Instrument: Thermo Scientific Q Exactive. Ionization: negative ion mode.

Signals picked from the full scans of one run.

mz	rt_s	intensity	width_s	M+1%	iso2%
183.999	144	4.1e4	17	-	-
241.965	144	4.0e4	35	-	-
144.870	145	1.1e5	40	-	-
110.899	145	5.5e4	39	-	-
127.944	145	5.6e4	12	-	-
169.007	145	3.7e4	14	-	-
106.923	146	8.4e4	12	-	-
118.001	146	6.8e4	15	-	-
91.967	146	6.0e4	11	-	-
224.007	146	5.5e4	12	-	-
125.946	147	1.7e5	12	-	-
329.483	147	1.6e5	10	-	-
328.484	147	1.4e5	9	-	-
108.920	147	9.5e4	11	-	-
248.979	147	9.4e4	10	-	-
301.983	147	8.1e4	11	-	-
327.486	147	7.9e4	10	-	-
356.983	147	7.5e4	10	-	-
303.980	147	6.8e4	10	-	-
462.989	147	6.7e4	12	34	67
355.984	147	5.9e4	11	-	-
354.986	147	5.7e4	11	-	-
102.020	147	5.0e4	11	-	-
208.061	147	4.7e4	22	-	-
302.928	147	4.5e4	24	-	-
357.981	147	4.2e4	10	-	-
182.002	147	4.1e4	18	-	-
237.003	147	3.9e4	15	-	-
332.478	147	3.7e4	9	-	-
358.980	147	3.5e4	9	-	-
409.986	147	3.0e4	11	-	-
499.656	147	2.9e4	9	-	-
89.970	147	3.3e5	12	-	-
96.922	147	2.2e5	42	-	-
74.940	147	1.7e5	14	-	-
330.481	147	1.2e5	11	-	-
116.004	147	9.3e4	15	-	-
100.040	147	6.1e4	18	-	-
250.976	147	6.1e4	11	-	-
200.931	147	5.2e4	16	-	-
171.004	147	4.0e4	15	-	-
198.934	147	3.8e4	16	-	-
178.950	147	3.3e4	11	-	-
123.949	148	1.8e5	12	-	-
146.867	148	1.0e5	39	-	-
331.480	148	7.7e4	10	-	-
460.992	148	4.1e4	12	-	-
199.970	149	1.1e5	11	-	-
242.961	149	8.5e4	36	-	-
299.985	149	3.6e4	12	-	-
278.938	149	6.3e4	39	-	-
246.982	149	5.5e4	11	-	-
258.975	150	3.0e4	15	-	-
148.864	151	3.6e4	36	-	-
144.030	151	1.4e5	19	-	-
77.015	151	6.8e4	33	-	-
123.049	151	3.7e4	17	-	-
170.911	151	3.5e4	38	-	-
162.023	152	4.2e4	10	-	-
88.004	153	2.2e5	30	-	-
192.958	153	1.4e5	44	-	-
164.984	153	9.9e4	36	-	-
108.029	153	8.3e4	16	-	-
176.981	153	5.2e4	42	-	-
208.991	153	4.3e4	37	-	-
207.994	153	3.3e4	36	-	-
190.037	154	1.3e5	8	-	-
112.999	154	9.8e4	45	-	-
152.002	154	9.6e4	9	-	-
200.961	154	7.2e4	6	-	-
159.939	154	4.0e4	4	-	-
277.941	154	3.4e4	38	-	-
252.942	154	2.6e5	6	-	-
128.892	154	2.4e5	39	12	103
279.039	154	2.1e5	7	11	31
197.958	154	1.7e5	39	-	-
150.056	154	1.6e5	21	-	-
160.935	154	1.5e5	4	-	-
99.009	154	1.4e5	31	-	-
173.968	154	1.3e5	5	-	-
199.954	154	6.0e4	39	-	-
243.062	154	5.2e4	9	-	-
180.859	154	4.1e4	7	-	-
199.964	154	3.9e4	4	-	-
167.837	155	2.3e5	3	-	-
302.066	155	2.1e5	16	-	-
254.939	155	1.2e5	5	-	-
257.819	155	9.2e4	4	-	-
255.822	155	8.8e4	4	-	-
132.886	155	8.1e4	7	-	-
304.063	155	6.4e4	16	-	-
138.056	155	5.1e4	16	-	-
132.946	155	4.9e4	8	-	-
276.931	155	4.5e4	7	-	-
618.176	155	4.1e4	9	-	-
169.070	155	4.0e4	17	-	-
326.111	155	3.8e4	18	-	-
253.942	155	3.4e4	5	-	-
259.816	155	3.0e4	4	-	-
94.965	155	1.2e5	15	-	-
258.921	155	6.7e4	7	-	-
126.987	155	4.8e4	7	-	-
194.906	155	4.4e4	5	-	-
76.012	155	3.2e4	68	-	-
128.999	156	3.5e5	4	-	-
223.029	156	3.2e5	5	-	-
130.996	156	2.2e5	5	-	-
164.838	156	1.8e5	7	-	-
319.140	156	1.4e5	6	-	-
330.919	156	1.4e5	8	-	-
130.957	156	9.8e4	33	-	-
79.957	156	8.6e4	10	-	-
307.112	156	8.5e4	5	-	-
150.887	156	7.6e4	10	-	-
204.043	156	6.0e4	7	-	-
321.081	156	4.9e4	3	-	-
276.978	156	4.9e4	5	-	-
132.954	156	4.4e4	36	-	-
225.026	157	2.9e5	5	-	-
159.905	157	2.5e5	4	-	-
322.077	157	2.2e5	4	-	-
152.884	157	8.6e4	9	-	-
168.832	157	8.0e4	6	-	-
189.034	157	7.2e4	4	-	-
122.976	157	6.9e4	6	-	-
261.055	157	6.2e4	5	-	-
112.015	157	3.9e4	24	-	-
186.958	157	3.1e4	5	-	-
154.881	157	3.0e4	8	-	-
98.967	157	3.4e5	9	-	-
244.100	157	3.0e5	4	-	-
132.900	157	2.7e5	5	-	-
126.905	157	2.6e5	5	-	-
137.892	157	2.1e5	4	-	-
99.009	157	1.8e5	24	-	-
166.051	157	1.3e5	19	-	-
158.847	157	1.3e5	10	-	-
124.988	157	1.2e5	8	-	-
186.925	157	1.2e5	4	-	-
154.869	157	1.1e5	7	-	-
112.988	157	1.1e5	12	-	-
213.052	157	9.1e4	11	-	-
97.965	157	7.3e4	4	-	-
119.976	157	7.3e4	7	-	-
243.103	157	7.2e4	4	-	-
280.076	157	6.5e4	3	-	-
145.014	157	5.5e4	9	-	-
138.890	157	5.1e4	4	-	-
165.981	157	5.1e4	3	-	-
319.056	157	4.5e4	5	-	-
329.922	157	4.5e4	7	-	-
250.048	157	4.4e4	5	-	-
356.915	157	4.3e4	9	-	-
317.059	157	4.1e4	4	-	-
155.046	157	4.1e4	7	-	-
130.992	157	4.0e4	7	-	-
139.015	157	4.0e4	37	-	-
349.187	157	3.8e4	6	-	-
216.088	157	3.3e4	4	-	-
282.985	157	3.2e4	5	-	-
162.982	157	3.2e4	15	-	-
83.050	157	3.0e4	8	-	-
162.020	157	2.9e4	41	-	-
169.833	158	3.4e5	7	-	-
172.842	158	1.4e5	5	-	-
174.839	158	1.3e5	6	-	-
121.944	158	1.1e5	14	-	-
111.009	158	1.0e5	10	-	-
157.863	158	8.6e4	6	-	-
200.805	158	6.8e4	6	-	-
203.799	158	6.7e4	7	-	-
332.916	158	6.1e4	8	-	-
173.829	158	5.8e4	6	-	-
218.000	158	5.5e4	8	-	-
176.836	158	4.1e4	4	-	-
246.913	158	3.4e4	5	-	-
248.973	158	3.4e4	45	-	-
331.919	158	3.3e4	7	-	-
141.071	158	2.2e5	7	-	-
171.831	158	7.7e4	7	-	-
193.815	159	2.7e5	7	-	-
140.994	159	1.5e5	12	-	-
196.811	159	9.3e4	8	-	-
83.001	159	6.9e4	9	-	-
142.991	159	5.4e4	14	-	-
120.987	159	4.2e4	13	-	-
183.041	159	4.0e4	7	-	-
128.045	159	3.4e4	54	-	-
171.832	160	1.4e5	8	-	-
303.233	160	8.3e4	32	-	-
156.866	160	7.0e4	6	-	-
126.905	160	3.0e5	2	-	-
189.861	160	8.0e4	8	-	-
83.049	160	7.1e4	15	-	-
100.004	160	6.0e4	39	-	-
130.059	160	4.8e4	52	-	-
151.874	160	4.6e4	6	-	-
210.842	160	4.2e4	10	-	-
179.842	160	3.9e4	9	-	-
139.020	160	3.0e4	28	-	-
270.798	161	6.7e4	7	-	-
136.040	161	6.6e4	128	-	-
191.859	161	5.7e4	4	-	-
266.804	161	5.5e4	8	-	-
211.036	161	4.0e4	12	-	-
228.026	161	3.6e4	20	-	-
143.868	161	3.1e4	5	-	-
268.801	161	7.9e4	8	-	-
139.998	161	6.8e4	13	-	-
140.963	162	2.7e5	9	-	-
187.861	162	5.3e4	13	-	-
177.845	162	3.9e4	7	-	-
119.947	163	3.3e5	15	-	-
193.013	163	4.2e4	7	-	-
121.072	164	4.4e4	47	-	-
163.076	164	3.1e4	31	-	-
141.071	164	2.7e5	8	-	-
114.031	164	6.0e4	8	-	-
220.032	164	3.5e4	6	-	-
189.858	164	3.5e4	15	-	-
242.042	164	3.3e4	20	-	-
114.013	165	5.2e4	44	-	-
97.004	165	3.1e4	6	-	-
118.030	165	3.1e4	35	-	-
222.937	166	4.0e4	20	-	-
214.995	166	3.1e4	5	-	-
583.203	166	1.3e5	18	21	-
91.031	166	6.9e4	5	-	-
127.001	167	2.1e5	29	-	-
182.922	167	3.4e4	4	-	-
88.998	167	7.0e4	14	-	-
104.043	167	3.1e4	15	-	-
111.020	168	3.0e5	27	-	-
155.010	168	2.4e5	8	-	-
157.871	168	5.0e4	20	-	-
89.051	169	8.5e4	13	-	-
115.021	169	4.6e4	11	-	-
136.862	169	1.1e5	32	-	-
157.872	169	8.0e4	23	-	-
305.023	169	6.0e4	21	-	-
127.997	169	4.9e4	31	-	-
171.027	169	3.4e4	11	-	-
99.020	169	3.2e4	35	-	-
140.963	170	2.8e5	11	-	-
127.897	170	2.2e5	36	-	-
83.001	170	5.4e4	24	-	-
120.987	170	4.1e4	15	-	-
156.912	170	3.3e4	20	-	-
155.874	170	2.3e5	24	-	-
162.042	170	3.9e4	11	-	-
176.002	170	3.2e4	9	-	-
138.860	171	6.7e4	32	-	-
182.921	171	4.2e4	8	-	-
299.006	171	3.8e4	23	-	-
223.020	172	3.3e5	26	-	-
141.070	172	2.6e5	8	-	-
143.991	172	1.1e5	20	-	-
137.991	172	4.6e4	24	-	-
159.869	172	3.7e4	23	-	-
104.021	172	3.3e5	20	-	-
232.975	172	3.0e4	24	-	-
180.923	173	1.3e5	23	-	-
219.077	173	6.9e4	15	-	-
182.922	173	4.0e4	9	-	-
138.988	174	1.7e5	21	-	-
202.026	174	6.7e4	29	-	-
164.042	174	6.0e4	18	-	-
158.989	174	5.1e4	32	-	-
314.946	174	5.1e4	26	-	-
143.021	174	2.1e5	33	-	-
179.038	174	1.3e5	23	-	-
165.038	174	1.1e5	21	-	-
121.031	175	1.4e5	30	-	-
115.004	175	6.2e4	23	-	-
124.984	175	3.1e4	23	-	-
160.935	176	1.2e5	20	-	-
159.939	176	4.4e4	21	-	-
103.025	176	4.3e4	18	-	-
96.009	176	3.0e4	22	-	-
164.005	176	1.2e5	10	-	-
82.041	177	7.7e4	181	-	-
133.051	177	5.5e4	32	-	-
216.088	177	5.0e4	15	-	-
219.101	177	3.5e4	8	-	-
328.984	177	3.4e4	17	-	-
190.044	177	3.3e4	11	-	-
126.020	177	3.2e4	11	-	-
127.015	177	3.0e4	36	-	-
140.963	177	2.5e5	10	-	-
146.082	177	2.0e5	8	-	-
244.100	177	1.6e5	12	-	-
437.214	177	5.1e4	4	-	-
243.103	177	4.5e4	9	-	-
165.069	177	3.9e4	8	-	-
137.072	177	3.3e4	26	-	-
166.014	177	3.2e4	31	-	-
375.202	177	2.9e4	15	-	-
134.866	178	3.1e5	17	-	-
88.040	178	1.6e5	15	-	-
116.051	178	1.0e5	7	-	-
285.086	178	9.3e4	7	-	-
300.106	178	8.1e4	8	-	-
253.031	178	6.9e4	25	-	-
322.077	178	5.3e4	7	-	-
222.030	178	4.9e4	13	-	-
328.078	178	4.8e4	7	-	-
158.061	178	4.3e4	11	-	-
176.983	178	3.3e4	15	-	-
349.187	178	3.1e4	24	-	-
175.025	179	1.3e5	14	-	-
177.077	179	9.2e4	23	-	-
118.066	179	4.3e4	7	-	-
247.078	179	4.2e4	8	-	-
144.992	179	3.4e4	35	-	-
142.066	179	3.4e4	6	-	-
260.122	179	3.4e4	18	-	-
141.070	179	2.8e5	8	-	-
144.045	179	1.1e5	10	-	-
249.049	179	3.8e4	7	-	-
216.041	179	3.3e4	7	-	-
162.056	180	1.1e5	11	-	-
181.009	180	7.3e4	23	-	-
263.012	180	3.6e4	18	-	-
286.974	180	3.1e4	18	-	-
151.026	181	2.1e5	9	-	-
246.981	181	1.0e5	16	-	-
204.970	181	7.1e4	18	-	-
165.056	181	5.5e4	21	-	-
101.981	181	3.4e4	7	-	-
315.181	181	3.3e4	12	-	-
186.104	182	2.3e5	181	-	-
234.976	182	8.4e4	32	-	-
174.992	182	6.5e4	31	-	-
243.010	182	6.3e4	180	-	-
295.050	182	4.1e4	11	-	-
401.097	182	3.6e4	7	-	-
162.982	182	3.0e4	17	-	-
236.971	182	4.7e4	17	-	-
229.144	182	3.5e4	37	-	-
130.135	183	1.5e5	4	-	-
74.024	183	1.4e5	40	-	-
78.919	184	2.9e4	26	-	-
215.051	185	3.7e4	21	-	-
208.985	185	2.8e5	7	-	-
79.957	185	2.4e5	4	-	-
341.076	185	4.0e4	8	-	-
93.046	185	3.7e4	9	-	-
103.957	185	3.7e4	20	-	-
182.921	185	3.4e4	11	-	-
311.975	185	3.3e4	5	-	-
130.135	186	2.8e5	4	-	-
124.052	186	2.5e5	5	-	-
131.084	186	7.0e4	6	-	-
116.035	186	2.9e5	14	-	-
236.005	186	5.7e4	36	-	-
171.958	186	5.1e4	14	-	-
201.088	186	2.9e4	6	-	-
130.039	187	2.6e5	2	-	-
384.088	187	2.2e5	8	-	-
123.963	187	1.8e5	2	-	-
254.015	187	1.3e5	30	-	-
322.069	187	1.3e5	9	-	-
143.915	187	8.1e4	12	-	-
181.029	187	7.3e4	8	-	-
215.103	187	4.8e4	8	-	-
133.014	187	4.5e4	14	-	-
163.061	187	4.1e4	15	-	-
113.989	187	3.8e4	65	-	-
288.013	187	3.4e4	7	-	-
319.094	188	1.4e5	14	-	-
237.208	188	9.6e4	5	-	-
497.172	188	5.3e4	6	-	-
215.129	188	4.4e4	17	-	-
126.020	188	3.7e4	12	-	-
259.073	188	1.6e5	14	-	-
184.958	188	1.4e5	7	-	-
114.936	188	1.2e5	20	-	-
141.071	188	1.1e5	8	-	-
144.030	188	1.1e5	11	-	-
185.022	188	8.9e4	7	-	-
279.094	188	8.9e4	5	-	-
238.088	188	7.6e4	7	-	-
213.077	188	7.1e4	49	-	-
238.091	188	6.6e4	5	-	-
196.073	188	6.0e4	7	-	-
349.080	188	5.5e4	9	-	-
206.049	188	5.3e4	5	-	-
185.045	188	4.5e4	15	-	-
525.664	188	4.1e4	6	-	-
310.996	188	4.0e4	7	-	-
273.000	188	3.9e4	8	-	-
418.001	188	3.9e4	7	-	-
206.010	189	2.3e5	14	-	-
106.041	189	1.6e5	5	-	-
173.057	189	1.2e5	5	-	-
350.109	189	1.1e5	8	-	-
132.030	189	5.3e4	5	-	-
299.092	189	4.8e4	6	-	-
145.062	189	4.7e4	8	-	-
140.072	189	4.0e4	17	-	-
